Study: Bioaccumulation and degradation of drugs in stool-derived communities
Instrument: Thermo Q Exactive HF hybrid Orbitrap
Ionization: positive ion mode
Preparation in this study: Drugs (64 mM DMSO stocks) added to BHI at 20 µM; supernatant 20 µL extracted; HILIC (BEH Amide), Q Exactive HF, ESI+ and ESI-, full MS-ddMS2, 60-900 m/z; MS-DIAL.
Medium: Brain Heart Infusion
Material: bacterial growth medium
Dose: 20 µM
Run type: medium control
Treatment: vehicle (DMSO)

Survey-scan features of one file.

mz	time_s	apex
173.1286	44	3.7e6
114.0552	44	2.2e6
229.1548	44	2.0e6
241.1700	44	1.7e6
118.0653	44	1.5e6
201.1235	44	1.4e6
263.9990	44	1.2e6
511.2555	44	1.2e6
301.0484	44	7.5e5
132.0657	44	7.1e5
237.1234	44	5.4e5
296.0694	44	5.3e5
143.9592	44	4.5e5
147.0917	44	3.6e5
176.1183	44	3.6e5
156.0656	45	4.0e6
331.9153	45	8.5e5
342.0748	45	6.9e5
174.0762	45	2.2e6
221.9680	45	1.2e6
228.1578	45	6.5e5
196.0582	45	5.5e5
145.9856	45	3.4e5
75.1003	45	3.4e5
219.1341	45	3.3e5
210.0763	45	3.2e5
199.1886	45	1.3e6
260.9995	45	6.3e5
439.1325	45	5.7e5
330.9164	45	3.9e5
169.0761	46	4.3e6
159.1130	46	1.5e6
212.0918	46	7.8e5
247.1081	46	6.2e5
89.5072	46	5.8e5
205.1700	47	4.4e6
227.1543	47	3.8e6
88.1125	47	3.6e6
158.0813	47	2.2e6
291.1552	47	1.3e6
317.0303	47	1.2e6
180.1020	47	9.3e5
269.1133	47	7.9e5
224.0117	47	7.8e5
252.1233	47	7.7e5
223.9885	47	7.5e5
261.1446	47	7.0e5
291.1342	47	7.0e5
235.1078	47	6.9e5
130.1592	47	6.4e5
109.0764	47	6.1e5
284.1971	47	5.5e5
283.1654	47	5.3e5
335.0326	47	4.7e5
264.9830	47	4.1e5
169.9775	47	4.0e5
184.9856	47	3.5e6
138.9954	47	2.7e6
176.0918	47	2.5e6
130.0864	47	2.1e6
328.9156	47	1.8e6
180.9899	47	1.7e6
186.9810	47	1.5e6
336.1895	47	1.2e6
139.9880	47	1.2e6
200.9958	47	9.9e5
358.0568	47	9.7e5
255.1340	47	8.9e5
287.8889	47	8.7e5
359.2656	47	6.6e5
425.9724	47	6.2e5
226.0122	47	4.4e5
280.1810	47	4.3e5
319.1402	47	3.9e5
270.1814	47	3.3e5
376.0593	47	3.2e5
80.0216	47	2.9e6
257.1497	47	2.5e6
211.1264	47	9.1e5
238.1074	47	8.7e5
210.1125	47	8.5e5
246.1336	47	5.7e5
455.2865	47	4.3e5
178.0864	47	4.3e5
274.2742	47	3.9e5
111.0556	47	3.6e5
197.0922	48	1.5e6
441.2712	48	1.2e6
327.1340	48	3.5e5
168.1132	48	1.7e6
437.1168	48	1.4e6
321.0695	48	1.1e6
280.0434	48	9.2e5
327.1553	48	8.5e5
234.1337	48	8.4e5
194.1038	48	7.1e5
236.0530	48	5.3e5
110.5220	48	4.3e5
268.1292	48	4.0e5
439.9839	48	4.0e5
123.0967	48	3.8e5
110.0652	49	2.2e6
252.1496	49	1.5e6
271.1654	49	1.3e6
493.2657	49	1.2e6
423.1027	49	1.1e6
279.1334	49	7.0e5
396.2131	49	5.4e5
214.1069	49	4.4e5
303.1552	49	3.9e5
237.1347	49	3.5e5
138.0551	49	3.2e5
98.5124	49	3.2e6
129.0661	49	8.3e5
267.1325	49	5.2e5
200.0854	49	4.4e5
232.1193	49	4.4e5
536.1055	49	3.8e5
478.1435	49	3.6e5
245.1498	50	1.6e6
113.0348	50	1.0e6
466.1411	50	8.7e5
366.2004	50	4.9e5
387.0880	50	4.1e5
249.0059	50	3.8e5
464.1282	50	3.6e5
113.9639	50	1.7e6
266.1654	50	1.1e6
328.1770	50	7.5e5
187.1077	50	6.9e5
241.1184	50	5.0e5
252.1344	50	4.5e5
139.9634	50	4.4e5
132.0657	50	3.3e5
344.2182	50	2.6e6
159.9693	50	1.8e6
97.9691	50	1.1e6
340.0592	50	8.7e5
192.0767	50	6.4e5
95.0608	50	5.9e5
153.1024	50	5.6e5
294.0537	50	5.4e5
239.1026	50	4.0e5
279.1592	50	3.7e5
179.0792	50	3.5e5
515.2872	50	3.4e5
197.1109	51	2.5e6
299.0327	51	1.7e6
115.0869	51	1.7e6
277.1396	51	1.3e6
183.9891	51	1.2e6
266.0903	51	1.2e6
152.0707	51	1.1e6
326.0433	51	1.0e6
143.0816	51	7.3e5
280.0376	51	6.7e5
337.1397	51	6.3e5
255.1705	51	6.2e5
140.9958	51	6.2e5
252.0843	51	4.8e5
285.1446	51	3.9e5
60.0450	51	3.1e6
116.1436	51	1.5e6
192.0690	51	1.3e6
477.2437	51	1.2e6
285.0169	51	1.2e6
328.0592	51	1.1e6
480.1547	51	1.0e6
254.1500	51	7.3e5
360.0187	51	3.4e5
509.1812	52	1.2e6
398.0220	52	1.1e6
223.1805	52	6.3e5
283.1089	52	5.8e5
305.1133	52	5.2e5
369.0857	52	4.7e5
171.0765	52	3.4e5
136.0619	52	3.9e6
172.0969	52	1.3e6
268.1657	52	1.2e6
245.0938	52	1.1e6
74.5233	52	8.8e5
209.1286	52	6.8e5
74.5247	52	6.4e5
481.1385	52	5.6e5
324.0934	52	3.9e5
288.1919	52	3.8e5
141.0659	52	3.5e5
99.0556	53	3.2e6
141.1023	53	9.4e5
113.1076	53	6.6e5
491.2591	53	6.1e5
594.1426	53	3.2e5
323.0802	53	1.7e6
257.1650	53	1.2e6
455.2615	53	9.5e5
214.1267	53	6.8e5
127.0503	53	6.4e5
229.1315	53	6.0e5
469.2775	53	5.3e5
523.1967	53	3.4e5
170.0813	54	1.7e6
233.1034	54	7.0e5
539.2395	54	6.2e5
268.1180	54	3.9e5
243.1486	54	4.0e6
114.0552	54	3.5e6
183.0952	54	3.3e6
131.0817	54	1.8e6
524.1807	54	1.1e6
274.1187	54	7.2e5
154.1591	54	5.1e5
375.0676	54	4.2e5
323.1271	54	3.8e5
467.2868	54	3.7e5
261.1270	55	4.4e6
338.0799	55	3.1e6
238.1339	55	1.7e6
470.2614	55	1.4e6
209.1650	55	1.4e6
177.1387	55	1.0e6
238.1188	55	1.0e6
105.0702	55	9.0e5
379.1065	55	8.3e5
539.1798	55	5.9e5
284.1007	55	5.8e5
449.2166	55	5.1e5
144.1384	55	4.4e5
153.0634	55	4.1e5
179.0451	55	3.7e5
249.1446	55	3.6e5
196.1082	55	3.5e5
589.3343	55	3.2e5
305.1609	55	3.2e5
201.9911	55	1.1e6
266.0517	55	4.3e5
282.1198	56	1.8e6
249.1347	56	9.8e5
215.0698	56	8.7e5
199.0870	56	6.5e5
538.1961	56	6.3e5
193.0880	56	5.0e5
160.9646	56	3.3e5
214.0738	56	3.2e5
98.5124	56	2.0e6
210.1145	56	1.4e6
342.0750	56	8.2e5
175.1231	56	4.6e5
216.0769	56	4.0e5
209.1181	56	3.5e5
487.2587	56	3.3e5
204.0868	57	3.5e6
116.0709	57	3.2e6
129.0660	57	7.1e5
163.0866	57	6.9e5
242.1385	57	5.2e5
144.0809	57	4.8e5
383.1014	57	4.3e5
88.1125	57	4.7e6
84.0449	57	6.8e5
516.1644	57	4.6e5
337.0961	57	4.5e5
501.1647	57	3.9e5
493.1481	58	5.8e5
485.2768	58	5.4e5
182.0813	58	2.7e6
226.0687	58	1.9e6
158.1177	58	1.3e6
315.0639	58	1.1e6
202.1075	58	8.4e5
192.0879	58	7.0e5
258.0740	58	6.1e5
162.0762	58	5.7e5
483.2430	58	5.0e5
270.0949	58	5.0e5
200.1394	58	4.3e5
313.1762	58	3.5e5
274.0123	58	3.5e5
204.1232	58	3.3e6
294.1183	58	2.5e6
515.1805	58	8.7e5
483.2932	58	5.4e5
164.0706	58	4.1e5
156.1748	58	3.4e5
337.1759	58	3.2e5
85.0401	59	1.2e6
265.0006	59	6.9e5
265.1179	59	6.0e5
434.2455	59	5.6e5
306.0274	59	3.3e5
190.1075	59	2.2e6
505.2749	59	1.0e6
60.5369	59	7.3e5
151.0424	59	6.7e5
223.1442	59	5.7e5
455.1228	59	5.2e5
233.0591	59	4.6e5
197.1286	60	2.4e6
280.1060	60	1.8e6
287.2079	60	1.5e6
414.0960	60	1.0e6
269.1497	60	7.5e5
371.0539	60	6.9e5
133.0319	60	5.5e5
60.5378	60	4.9e5
100.0397	60	4.8e5
470.1700	60	4.2e5
144.0656	60	5.7e5
164.0741	60	4.5e5
356.2182	61	3.7e6
169.0795	61	2.5e6
357.0381	61	1.9e6
398.0647	61	1.4e6
205.0643	61	1.2e6
249.1236	61	8.6e5
174.0762	61	6.8e5
413.1121	61	5.4e5
173.0922	61	5.0e5
107.0607	61	4.9e5
213.9798	61	3.0e6
433.2424	61	2.4e6
129.1024	61	2.2e6
154.9903	61	2.0e6
352.1845	61	1.6e6
456.3182	61	1.3e6
300.1920	61	1.3e6
224.1184	61	1.0e6
265.1911	61	9.9e5
345.0383	61	5.6e5
228.1236	61	5.3e5
273.0170	61	5.2e5
373.2446	61	5.1e5
253.0110	61	3.9e5
401.2759	61	3.8e5
368.1585	61	3.7e5
362.1924	61	3.6e5
309.1442	61	3.4e5
259.0022	61	3.3e5
298.1163	61	1.4e6
231.9905	61	8.6e5
386.0645	61	8.5e5
291.9937	61	7.8e5
378.2011	61	5.0e5
452.1229	61	3.2e5
277.1184	62	1.6e6
200.0919	62	1.2e6
375.2604	62	4.2e5
374.2288	62	3.4e5
146.1176	62	2.4e6
250.9672	62	4.8e5
205.0973	62	4.7e5
223.1078	62	4.6e5
372.0646	62	3.8e5
217.1337	62	3.4e5
127.0868	62	3.4e5
140.0707	62	2.3e6
257.1497	62	2.0e6
428.2590	62	1.8e6
184.0969	62	1.2e6
289.1758	62	8.0e5
212.1281	62	6.8e5
216.1425	62	6.1e5
299.1603	62	4.8e5
243.1128	62	4.3e5
469.3140	62	3.7e5
197.0924	63	3.0e6
188.0918	63	6.7e5
465.1071	63	6.4e5
274.1763	63	6.0e5
154.0499	63	5.3e5
522.1650	63	4.8e5
81.0175	63	3.8e6
139.0503	63	1.3e6
228.0868	63	7.1e5
217.1184	63	6.5e5
197.0380	63	4.0e5
390.2025	63	3.4e5
245.1497	64	2.5e6
449.2372	64	1.8e6
345.1659	64	9.2e5
283.1291	64	5.3e5
222.0796	64	4.5e5
429.2609	64	4.2e5
333.2022	64	3.6e5
126.0915	64	3.5e5
472.3134	64	3.5e5
281.1079	64	3.5e5
440.2145	64	1.4e6
236.1006	64	8.6e5
165.1024	64	5.3e5
268.0729	64	4.9e5
359.0362	64	3.4e5
465.2116	64	3.3e5
453.1983	65	3.7e6
507.1178	65	1.6e6
229.0643	65	8.8e5
138.0914	65	7.9e5
198.0956	65	3.4e5
228.0997	65	3.4e5
322.0486	65	3.7e6
